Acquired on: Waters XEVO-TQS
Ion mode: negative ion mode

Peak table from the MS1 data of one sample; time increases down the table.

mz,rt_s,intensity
212.831,263,1.2e6
126.637,263,7.9e5
227.943,265,3.0e6
126.893,265,1.3e6
283.075,265,1.1e6
162.691,265,1.0e6
134.770,265,7.4e5
94.681,267,1.7e6
545.006,267,1.2e6
172.937,267,1.0e6
194.965,267,8.2e5
215.840,267,8.0e5
127.021,267,8.0e5
96.858,267,8.0e5
310.800,269,1.7e6
224.997,269,1.7e6
311.056,269,1.5e6
791.482,269,7.9e5
228.327,271,2.1e6
148.090,271,1.1e6
169.351,271,1.0e6
602.817,271,9.3e5
338.909,273,1.7e6
325.527,273,1.3e6
61.186,275,1.3e6
134.322,275,1.0e6
162.947,275,9.7e5
339.165,277,1.4e6
255.093,277,1.4e6
269.180,277,1.1e6
227.751,279,2.7e6
95.257,279,1.7e6
132.849,279,1.2e6
228.455,279,1.1e6
172.745,279,1.0e6
757.104,279,8.1e5
293.448,281,7.6e6
236.011,281,5.8e6
236.075,281,5.4e6
293.576,281,3.9e6
235.947,281,3.3e6
255.157,281,9.1e5
227.879,283,4.4e6
134.770,283,1.3e6
227.110,283,1.1e6
127.085,283,1.0e6
227.046,285,1.5e6
207.004,285,7.8e5
219.106,288,1.2e6
172.552,288,1.1e6
219.042,288,1.1e6
123.563,288,1.0e6
229.096,290,1.6e6
132.465,290,1.1e6
172.937,290,9.5e5
212.959,292,1.5e6
61.122,292,1.4e6
312.977,292,1.1e6
147.770,292,9.0e5
123.755,292,7.8e5
227.815,294,3.2e6
147.322,294,2.7e6
227.687,294,2.4e6
60.866,294,1.8e6
173.001,294,1.3e6
226.726,294,1.3e6
169.415,296,1.3e6
190.611,296,1.0e6
191.123,296,1.0e6
221.027,298,2.6e6
60.738,298,1.8e6
133.105,298,1.6e6
310.736,298,1.5e6
228.199,300,2.7e6
255.349,300,1.3e6
232.938,300,1.3e6
227.495,302,2.3e6
269.116,302,1.4e6
275.199,302,1.4e6
312.913,302,1.4e6
132.913,304,2.1e6
126.957,304,1.0e6
228.903,304,9.6e5
226.406,304,9.1e5
274.687,304,8.4e5
132.337,304,8.4e5
310.928,306,2.0e6
254.837,306,1.3e6
228.455,306,1.3e6
228.711,306,1.2e6
148.026,306,9.4e5
228.647,308,1.4e6
133.169,308,1.2e6
95.001,310,2.4e6
226.534,310,1.5e6
297.098,310,1.5e6
313.553,310,1.3e6
225.189,310,1.3e6
234.731,310,1.2e6
207.132,310,9.9e5
312.401,310,9.0e5
282.947,312,1.9e6
277.120,312,1.3e6
276.928,312,1.3e6
61.058,312,1.2e6
212.639,312,1.2e6
123.627,312,1.1e6
296.906,314,1.6e6
163.139,314,1.1e6
180.685,316,1.1e6
289.030,318,1.9e6
318.996,318,1.9e6
316.819,318,1.4e6
119.913,320,1.5e6
316.563,320,1.4e6
134.386,320,1.3e6
173.065,320,1.3e6
162.947,320,1.3e6
136.819,320,1.1e6
61.507,322,5.4e6
311.440,322,2.0e6
132.337,322,1.3e6
296.777,322,1.2e6
132.657,324,2.4e6
95.129,324,2.1e6
293.064,324,1.4e6
318.484,324,1.0e6
268.860,326,2.1e6
268.924,326,1.8e6
212.703,326,1.4e6
339.293,326,1.3e6
147.962,326,1.2e6
269.180,326,1.2e6
291.143,328,6.1e6
291.335,328,5.9e6
291.207,328,5.9e6
291.079,328,5.0e6
290.951,328,4.8e6
290.759,328,4.6e6
291.399,328,4.1e6
290.823,328,3.7e6
291.463,328,3.2e6
281.218,328,2.9e6
280.834,328,2.7e6
290.630,328,1.9e6
268.796,328,1.8e6
293.128,328,1.5e6
316.307,328,1.1e6
290.887,330,6.0e6
291.271,330,5.8e6
62.275,330,5.7e6
291.015,330,4.9e6
291.527,330,4.4e6
290.695,330,3.3e6
281.282,330,1.8e6
119.593,330,1.7e6
292.872,330,1.4e6
136.627,330,1.3e6
228.647,330,1.2e6
293.256,330,1.2e6
228.135,332,3.5e6
228.903,332,1.8e6
213.279,332,1.7e6
338.909,332,1.7e6
176.971,332,1.4e6
163.011,332,9.2e5
270.269,334,2.3e6
61.379,334,1.9e6
268.732,334,1.5e6
316.883,336,2.8e6
317.011,336,2.2e6
213.215,336,1.9e6
212.767,336,1.8e6
181.005,336,1.8e6
318.868,339,1.6e6
120.105,339,9.9e5
305.229,341,2.4e6
304.845,341,2.3e6
112.932,341,1.8e6
305.037,341,1.6e6
254.901,341,1.5e6
228.391,341,1.4e6
120.169,341,1.4e6
190.931,341,1.1e6
207.004,341,1.1e6
294.729,343,9.6e6
294.664,343,9.3e6
295.433,343,9.1e6
295.497,343,8.3e6
294.600,343,5.9e6
295.625,343,3.7e6
296.009,343,3.2e6
295.753,343,3.2e6
119.849,343,2.4e6
295.817,343,2.4e6
295.945,343,2.4e6
296.201,343,1.9e6
294.536,343,1.6e6
206.684,343,1.4e6
135.410,343,1.3e6
295.561,345,4.0e6
317.075,345,3.4e6
305.165,345,1.9e6
296.393,345,1.7e6
215.712,345,9.8e5
146.745,347,6.6e6
268.988,347,2.3e6
119.977,347,1.9e6
227.495,347,1.8e6
295.689,347,1.8e6
146.809,349,7.3e6
135.603,349,4.3e6
147.258,349,4.2e6
146.425,349,3.8e6
126.765,349,3.0e6
136.499,349,1.9e6
282.947,351,5.6e6
283.203,351,5.3e6
283.267,351,5.3e6
283.331,351,4.9e6
135.923,351,4.2e6
283.459,351,3.4e6
126.637,351,2.4e6
124.075,351,1.7e6
255.221,351,1.5e6
282.883,353,5.3e6
283.011,353,4.7e6
283.139,353,4.7e6
282.819,353,4.6e6
282.755,353,3.9e6
283.395,353,3.2e6
327.064,353,2.5e6
126.573,353,2.1e6
283.523,353,1.8e6
229.096,353,1.3e6
318.996,353,1.2e6
62.019,355,9.6e6
61.699,355,8.9e6
61.635,355,7.8e6
283.075,355,6.9e6
146.681,355,6.1e6
327.128,355,2.2e6
228.327,355,2.1e6
326.936,355,2.0e6
62.147,357,8.4e6
308.751,357,7.4e6
309.391,357,7.3e6
309.455,357,5.9e6
309.519,357,5.6e6
308.687,357,5.4e6
136.115,357,3.8e6
308.623,357,3.0e6
212.895,357,2.8e6
316.691,357,2.5e6
316.819,357,2.4e6
212.575,357,1.8e6
310.160,357,1.8e6
309.071,359,9.2e6
61.763,359,8.7e6
146.873,359,6.6e6
61.443,359,3.9e6
316.755,359,2.5e6
310.416,359,2.1e6
316.435,359,1.9e6
316.371,359,1.9e6
309.263,361,9.6e6
309.007,361,9.2e6
308.879,361,7.9e6
146.489,361,6.0e6
309.648,361,3.7e6
126.957,361,3.1e6
135.474,361,2.9e6
309.584,361,2.9e6
316.499,361,2.8e6
316.627,361,2.3e6
310.096,361,2.2e6
310.352,361,2.0e6
61.827,363,9.1e6
299.595,363,8.1e6
616.838,363,7.8e6
300.043,363,6.4e6
300.171,363,6.1e6
364.968,363,4.0e6
365.096,363,3.6e6
296.457,363,2.9e6
226.470,363,2.7e6
364.840,363,2.4e6
365.289,363,2.3e6
337.244,363,2.1e6
127.149,363,1.8e6
365.417,363,1.8e6
381.936,365,8.4e6
382.128,365,7.9e6
382.256,365,7.4e6
382.000,365,7.3e6
381.872,365,6.8e6
381.744,365,6.6e6
617.350,365,6.6e6
382.064,365,5.7e6
381.808,365,5.6e6
381.680,365,4.8e6
382.192,365,4.7e6
212.767,365,3.8e6
381.616,365,3.7e6
337.308,365,3.2e6
365.032,365,2.8e6
382.576,365,2.8e6
127.021,365,2.6e6
364.776,365,2.2e6
127.085,365,2.2e6
126.445,365,1.6e6
249.714,365,1.4e6
382.320,367,5.6e6
382.384,367,5.1e6
382.512,367,4.2e6
155.326,367,1.9e6
149.115,367,1.3e6
322.646,369,5.2e6
316.947,369,2.3e6
322.582,369,2.2e6
126.701,369,1.9e6
148.987,369,1.6e6
62.083,371,9.9e6
61.891,371,9.6e6
323.414,371,8.5e6
322.838,371,8.3e6
323.478,371,7.7e6
322.774,371,7.5e6
61.571,371,7.3e6
396.022,371,6.3e6
322.710,371,6.2e6
396.278,371,5.8e6
395.893,371,5.4e6
396.214,371,5.0e6
396.342,371,4.9e6
395.958,371,4.9e6
396.150,371,4.8e6
396.086,371,4.7e6
136.051,371,4.6e6
135.667,371,4.5e6
395.829,371,4.3e6
395.637,371,4.1e6
395.765,371,3.8e6
135.539,371,3.5e6
136.179,371,3.5e6
396.470,371,2.7e6
324.118,371,2.5e6
148.923,371,2.0e6
323.542,373,7.0e6
323.606,373,5.3e6
395.701,373,4.7e6
396.406,373,4.2e6
323.734,373,2.5e6
136.435,373,2.1e6
136.819,373,2.0e6
646.095,375,9.5e6
314.450,375,9.4e6
646.287,375,7.7e6
646.479,375,7.2e6
183.118,375,7.0e6
379.054,375,6.6e6
183.246,375,6.4e6
379.311,375,6.2e6
379.182,375,4.4e6
378.926,375,3.7e6
351.138,375,3.1e6
378.734,375,2.9e6
350.882,375,2.6e6
324.438,375,2.4e6
323.798,375,2.1e6
350.818,375,2.0e6
313.745,377,9.9e6
314.258,377,9.9e6
645.839,377,9.5e6
645.711,377,9.5e6
645.967,377,9.2e6
314.066,377,9.2e6
313.938,377,9.2e6
646.223,377,9.1e6
314.322,377,9.1e6
182.990,377,8.9e6
646.415,377,8.4e6
313.809,377,8.4e6
645.775,377,8.3e6
646.159,377,8.3e6
313.874,377,8.3e6
644.750,377,8.2e6
646.031,377,8.0e6
182.670,377,6.9e6
646.351,377,6.6e6
182.862,377,6.3e6
314.514,377,6.0e6
182.542,377,5.4e6
379.118,377,4.8e6
646.863,377,4.7e6
378.862,377,4.1e6
378.798,377,4.0e6
379.247,377,3.8e6
379.375,377,3.5e6
647.439,377,3.4e6
